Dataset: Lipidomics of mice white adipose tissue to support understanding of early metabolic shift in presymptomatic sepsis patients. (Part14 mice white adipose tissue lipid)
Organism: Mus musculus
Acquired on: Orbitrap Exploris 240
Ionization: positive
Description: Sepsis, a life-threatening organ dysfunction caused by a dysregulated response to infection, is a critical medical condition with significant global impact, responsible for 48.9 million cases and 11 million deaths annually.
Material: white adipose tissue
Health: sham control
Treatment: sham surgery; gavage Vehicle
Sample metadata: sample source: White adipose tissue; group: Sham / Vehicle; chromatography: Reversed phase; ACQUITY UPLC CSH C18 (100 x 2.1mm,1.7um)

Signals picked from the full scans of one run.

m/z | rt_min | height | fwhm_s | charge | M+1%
1142.262 | 14.13 | 1.2e6 | 3 | - | -
1142.193 | 14.13 | 1.2e6 | 6 | - | -
1117.083 | 14.13 | 1.1e6 | 3 | 1 | 88
1372.269 | 14.13 | 1.0e6 | 9 | - | -
1421.274 | 14.13 | 7.9e5 | 8 | - | -
1227.220 | 14.13 | 7.0e5 | 3 | 1 | 98
1264.355 | 14.14 | 4.8e6 | 3 | 1 | 67
1262.356 | 14.14 | 3.4e6 | 3 | 1 | 106
983.254 | 14.14 | 2.4e6 | 4 | 1 | 98
982.253 | 14.14 | 2.3e6 | 5 | - | -
1053.374 | 14.14 | 2.0e6 | 3 | 1 | 74
1025.341 | 14.14 | 1.9e6 | 3 | 1 | 90
1052.371 | 14.14 | 1.8e6 | 3 | - | -
1024.341 | 14.14 | 1.5e6 | 3 | - | -
1157.182 | 14.14 | 1.1e6 | 5 | 1 | 69
1039.356 | 14.14 | 1.1e6 | 3 | - | -
1156.184 | 14.14 | 8.1e5 | 6 | - | -
1349.156 | 14.14 | 6.9e5 | 5 | 1 | 86
629.195 | 14.14 | 5.8e5 | 9 | - | -
1402.238 | 14.14 | 5.4e5 | 8 | - | -
1233.373 | 14.15 | 2.1e6 | 4 | 1 | 70
1476.242 | 14.15 | 2.0e6 | 9 | - | -
1100.304 | 14.15 | 1.2e6 | 5 | 1 | 90
1152.314 | 14.15 | 7.3e5 | 8 | - | -
686.439 | 14.15 | 6.1e5 | 7 | - | -
1288.187 | 14.15 | 4.0e5 | 7 | - | -
1218.256 | 14.16 | 4.6e6 | 4 | - | -
1202.227 | 14.16 | 1.9e6 | 3 | 1 | 107
681.484 | 14.16 | 1.2e6 | 17 | - | -
1182.415 | 14.16 | 1.1e6 | 3 | - | -
758.222 | 14.16 | 6.6e5 | 7 | - | -
1373.268 | 14.16 | 6.5e5 | 8 | - | -
1422.272 | 14.16 | 5.0e5 | 6 | - | -
1347.154 | 14.16 | 5.0e5 | 5 | - | -
1204.237 | 14.17 | 6.4e6 | 3 | 1 | 118
1271.258 | 14.17 | 6.2e6 | 5 | - | -
736.645 | 14.17 | 5.3e6 | 3 | 1 | 52
701.512 | 14.17 | 4.2e6 | 3 | 1 | 57
722.630 | 14.17 | 3.2e6 | 3 | - | -
770.258 | 14.17 | 2.6e6 | 3 | 1 | 55
722.528 | 14.17 | 1.7e6 | 12 | - | -
982.297 | 14.17 | 1.5e6 | 5 | - | -
1183.417 | 14.17 | 1.4e6 | 3 | 1 | 79
984.300 | 14.17 | 1.0e6 | 3 | - | -
892.300 | 14.17 | 9.1e5 | 4 | - | -
888.303 | 14.19 | 3.9e6 | 3 | 1 | 84
708.611 | 14.19 | 3.7e6 | 4 | 1 | 59
1189.376 | 14.19 | 1.9e6 | 10 | - | -
1280.365 | 14.20 | 5.3e6 | 8 | 1 | 98
1284.363 | 14.20 | 2.8e6 | 8 | 1 | 58
1446.381 | 14.20 | 2.0e6 | 5 | 1 | 88
1268.340 | 14.20 | 1.3e6 | 5 | 1 | 88
1192.258 | 14.20 | 1.1e6 | 24 | - | -
758.258 | 14.21 | 2.3e6 | 4 | - | -
1265.330 | 14.21 | 1.9e6 | 4 | - | -
1263.332 | 14.21 | 1.8e6 | 4 | - | -
760.259 | 14.21 | 1.3e6 | 4 | - | -
1141.738 | 14.21 | 1.2e6 | 3 | - | -
1260.325 | 14.22 | 4.5e6 | 3 | 1 | 104
203.086 | 14.22 | 4.4e6 | 5 | - | -
355.070 | 14.22 | 3.8e6 | 5 | 1 | 27
1296.103 | 14.22 | 3.5e6 | 3 | - | -
1296.623 | 14.22 | 3.3e6 | 4 | - | -
1279.340 | 14.22 | 2.0e6 | 4 | - | -
429.089 | 14.22 | 2.0e6 | 3 | - | -
323.597 | 14.22 | 1.7e6 | 4 | - | -
323.847 | 14.22 | 1.5e6 | 4 | - | -
324.346 | 14.22 | 1.5e6 | 4 | - | -
227.449 | 14.22 | 1.2e6 | 5 | - | -
225.043 | 14.22 | 1.0e6 | 5 | - | -
1335.393 | 14.23 | 3.6e6 | 4 | - | -
359.029 | 14.23 | 3.6e6 | 5 | - | -
299.062 | 14.23 | 3.4e6 | 5 | - | -
711.554 | 14.23 | 2.7e6 | 5 | 1 | 43
268.978 | 14.23 | 2.5e6 | 3 | - | -
285.009 | 14.23 | 2.4e6 | 4 | - | -
762.661 | 14.23 | 2.2e6 | 5 | - | -
1150.314 | 14.23 | 2.0e6 | 10 | - | -
324.097 | 14.23 | 1.7e6 | 4 | 2 | 59
323.585 | 14.23 | 1.5e6 | 4 | - | -
324.085 | 14.23 | 1.5e6 | 4 | - | -
223.064 | 14.23 | 9.8e5 | 21 | - | -
1321.381 | 14.24 | 2.4e6 | 5 | - | -
759.259 | 14.24 | 1.8e6 | 5 | - | -
702.214 | 14.24 | 1.8e6 | 8 | 1 | 54
445.120 | 14.24 | 1.1e6 | 6 | - | -
852.250 | 14.24 | 6.8e5 | 15 | - | -
1356.318 | 14.25 | 4.0e6 | 5 | 1 | 88
727.528 | 14.25 | 1.1e6 | 7 | - | -
733.617 | 14.25 | 1.0e6 | 3 | - | -
1281.366 | 14.26 | 5.1e6 | 7 | - | -
1283.368 | 14.26 | 4.3e6 | 9 | - | -
1413.374 | 14.26 | 1.9e6 | 4 | 1 | 92
1412.381 | 14.26 | 1.2e6 | 8 | - | -
1043.336 | 14.26 | 1.1e6 | 3 | - | -
1342.332 | 14.26 | 7.6e5 | 7 | - | -
1161.345 | 14.27 | 3.9e6 | 3 | 1 | 104
1285.363 | 14.27 | 1.3e6 | 4 | - | -
1268.339 | 14.27 | 1.1e6 | 5 | - | -
1000.291 | 14.27 | 9.3e5 | 10 | - | -
1254.331 | 14.27 | 8.9e5 | 7 | - | -
708.512 | 14.27 | 5.8e5 | 11 | - | -
1152.311 | 14.27 | 5.3e5 | 5 | - | -
635.501 | 14.28 | 4.6e6 | 3 | 1 | 45
1272.258 | 14.28 | 3.4e6 | 23 | - | -
1308.302 | 14.28 | 1.5e6 | 5 | 1 | 90
341.305 | 14.28 | 8.6e5 | 3 | - | -
313.274 | 14.28 | 7.0e5 | 4 | - | -
984.255 | 14.28 | 6.8e5 | 3 | - | -
1445.380 | 14.29 | 1.3e6 | 5 | - | -
1368.271 | 14.29 | 1.0e6 | 10 | - | -
687.514 | 14.29 | 9.9e5 | 3 | - | -
1343.336 | 14.29 | 8.8e5 | 7 | - | -
722.528 | 14.29 | 8.6e5 | 9 | - | -
1402.243 | 14.29 | 7.0e5 | 11 | - | -
1178.305 | 14.29 | 6.2e5 | 10 | - | -
1112.339 | 14.31 | 4.1e6 | 4 | 1 | 111
1145.273 | 14.31 | 3.1e6 | 3 | - | -
1084.307 | 14.31 | 2.8e6 | 3 | 1 | 90
1144.272 | 14.31 | 2.3e6 | 8 | - | -
1146.263 | 14.31 | 2.0e6 | 10 | 1 | 69
779.594 | 14.31 | 2.0e6 | 10 | - | -
1099.327 | 14.31 | 1.8e6 | 5 | 1 | 107
1391.189 | 14.31 | 1.3e6 | 7 | 1 | 50
1341.334 | 14.31 | 1.1e6 | 5 | - | -
1252.329 | 14.31 | 8.5e5 | 7 | - | -
982.259 | 14.31 | 7.9e5 | 5 | - | -
1255.334 | 14.31 | 7.5e5 | 3 | - | -
1415.220 | 14.31 | 6.5e5 | 5 | - | -
1099.217 | 14.31 | 6.2e5 | 4 | - | -
705.502 | 14.31 | 5.8e5 | 9 | - | -
482.405 | 14.31 | 5.3e5 | 15 | - | -
526.431 | 14.31 | 5.0e5 | 14 | - | -
1115.483 | 14.32 | 4.6e6 | 3 | - | -
1116.514 | 14.32 | 4.4e6 | 3 | 1 | 59
203.086 | 14.32 | 3.4e6 | 4 | - | -
359.028 | 14.32 | 3.2e6 | 3 | 1 | 16
355.070 | 14.32 | 3.1e6 | 4 | - | -
299.062 | 14.32 | 3.0e6 | 4 | - | -
1038.270 | 14.32 | 2.6e6 | 3 | - | -
1037.267 | 14.32 | 2.3e6 | 3 | - | -
1040.266 | 14.32 | 1.9e6 | 3 | 1 | 40
268.978 | 14.32 | 1.8e6 | 4 | - | -
1115.561 | 14.32 | 1.7e6 | 3 | - | -
285.010 | 14.32 | 1.6e6 | 4 | - | -
640.588 | 14.32 | 1.6e6 | 5 | 1 | 50
1447.257 | 14.32 | 1.5e6 | 7 | 1 | 48
1141.368 | 14.32 | 1.4e6 | 4 | - | -
1159.289 | 14.32 | 1.3e6 | 8 | 1 | 80
1288.272 | 14.32 | 8.8e5 | 7 | 1 | 62
565.567 | 14.32 | 8.4e5 | 16 | - | -
278.843 | 14.32 | 7.6e5 | 3 | - | -
1143.262 | 14.32 | 7.5e5 | 6 | - | -
297.082 | 14.32 | 7.1e5 | 93 | - | -
778.230 | 14.32 | 6.7e5 | 12 | - | -
1330.320 | 14.32 | 6.5e5 | 3 | - | -
706.502 | 14.32 | 6.2e5 | 7 | - | -
281.051 | 14.32 | 4.6e5 | 4 | - | -
570.458 | 14.32 | 4.4e5 | 11 | - | -
1115.193 | 14.33 | 3.8e6 | 3 | 3 | 126
1155.382 | 14.33 | 2.3e6 | 3 | - | -
278.593 | 14.33 | 8.3e5 | 3 | - | -
279.093 | 14.33 | 7.5e5 | 3 | - | -
647.459 | 14.33 | 6.9e5 | 6 | - | -
638.656 | 14.33 | 6.8e5 | 17 | - | -
227.452 | 14.33 | 6.7e5 | 8 | - | -
1153.312 | 14.33 | 6.1e5 | 5 | - | -
778.590 | 14.34 | 3.5e6 | 8 | - | -
645.542 | 14.34 | 1.3e6 | 5 | - | -
716.639 | 14.34 | 1.3e6 | 3 | - | -
998.294 | 14.34 | 1.3e6 | 3 | - | -
671.559 | 14.34 | 1.2e6 | 3 | - | -
721.596 | 14.34 | 9.5e5 | 4 | - | -
780.596 | 14.34 | 7.5e5 | 6 | - | -
548.504 | 14.34 | 7.2e5 | 24 | - | -
723.532 | 14.34 | 6.2e5 | 9 | - | -
1186.357 | 14.35 | 6.4e6 | 3 | 1 | 106
950.285 | 14.35 | 2.2e6 | 3 | 1 | 96
666.603 | 14.35 | 2.1e6 | 4 | 1 | 55
1285.301 | 14.35 | 1.5e6 | 3 | - | -
1337.381 | 14.35 | 1.3e6 | 5 | 1 | 107
1333.223 | 14.35 | 1.3e6 | 16 | - | -
1371.271 | 14.35 | 1.1e6 | 10 | - | -
1336.381 | 14.35 | 9.2e5 | 5 | - | -
770.258 | 14.35 | 8.7e5 | 3 | - | -
1193.257 | 14.35 | 8.2e5 | 13 | - | -
944.350 | 14.35 | 6.0e5 | 5 | 1 | 37
1043.336 | 14.35 | 5.6e5 | 7 | - | -
1280.304 | 14.36 | 4.1e6 | 4 | 1 | 115
1011.324 | 14.36 | 2.5e6 | 3 | 1 | 95
1010.323 | 14.36 | 2.3e6 | 3 | - | -
1158.291 | 14.36 | 1.2e6 | 11 | - | -
835.239 | 14.36 | 7.6e5 | 3 | - | -
1124.239 | 14.36 | 6.5e5 | 5 | - | -
942.349 | 14.36 | 6.1e5 | 7 | - | -
664.457 | 14.36 | 4.1e5 | 4 | - | -
228.105 | 14.36 | 3.9e5 | 5 | - | -
1161.280 | 14.37 | 9.7e5 | 8 | - | -
1213.285 | 14.37 | 6.4e5 | 11 | - | -
982.333 | 14.37 | 4.7e5 | 3 | - | -
